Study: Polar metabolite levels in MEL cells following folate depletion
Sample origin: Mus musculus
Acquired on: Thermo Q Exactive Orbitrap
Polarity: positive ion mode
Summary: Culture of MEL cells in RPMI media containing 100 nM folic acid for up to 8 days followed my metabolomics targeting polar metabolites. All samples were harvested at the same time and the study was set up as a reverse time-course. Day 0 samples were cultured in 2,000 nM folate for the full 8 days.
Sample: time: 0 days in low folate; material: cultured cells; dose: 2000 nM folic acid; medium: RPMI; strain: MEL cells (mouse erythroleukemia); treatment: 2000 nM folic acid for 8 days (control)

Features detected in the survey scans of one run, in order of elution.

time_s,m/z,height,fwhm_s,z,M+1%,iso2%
95,538.519,3.8e5,16,-,-,-
95,387.289,3.4e5,6,-,-,-
95,369.351,2.2e5,6,-,-,-
95,523.412,7.6e4,6,-,-,-
95,341.305,5.3e4,6,-,-,-
96,788.544,8.0e5,7,1,40,-
96,627.533,6.9e5,9,-,-,-
96,603.535,5.8e5,13,-,-,-
96,878.572,4.9e5,10,-,-,-
96,928.588,4.9e5,13,1,73,-
96,680.479,4.5e5,7,-,-,-
96,575.503,3.9e5,4,-,-,-
96,601.518,3.9e5,6,-,-,-
96,663.453,3.7e5,7,-,-,-
96,549.487,3.5e5,4,-,-,-
96,900.558,3.3e5,6,-,-,-
96,536.504,2.5e5,6,1,48,-
96,534.722,1.2e5,3,-,-,-
96,520.509,5.5e4,13,1,33,-
97,464.373,7.9e5,8,-,-,-
97,704.554,7.7e5,7,-,-,-
97,722.508,7.1e5,9,-,-,-
97,610.183,6.5e5,9,-,-,-
97,752.556,6.2e5,14,-,-,-
97,84.395,5.8e5,26,-,-,-
97,87.509,4.9e5,30,-,-,-
97,279.158,4.6e5,15,-,-,-
97,429.372,4.4e5,3,-,-,-
97,465.376,4.3e5,3,-,-,-
97,420.319,3.9e5,5,-,-,-
97,548.727,3.4e5,6,-,-,-
97,85.841,3.0e5,7,-,-,-
97,517.388,3.0e5,10,-,-,-
97,89.953,2.8e5,7,-,-,-
97,519.042,2.8e5,6,-,-,-
97,473.362,2.4e5,4,-,-,-
97,78.390,2.4e5,6,-,-,-
97,445.367,1.7e5,6,-,-,-
97,539.162,1.6e5,4,-,-,-
97,445.329,1.6e5,4,-,-,-
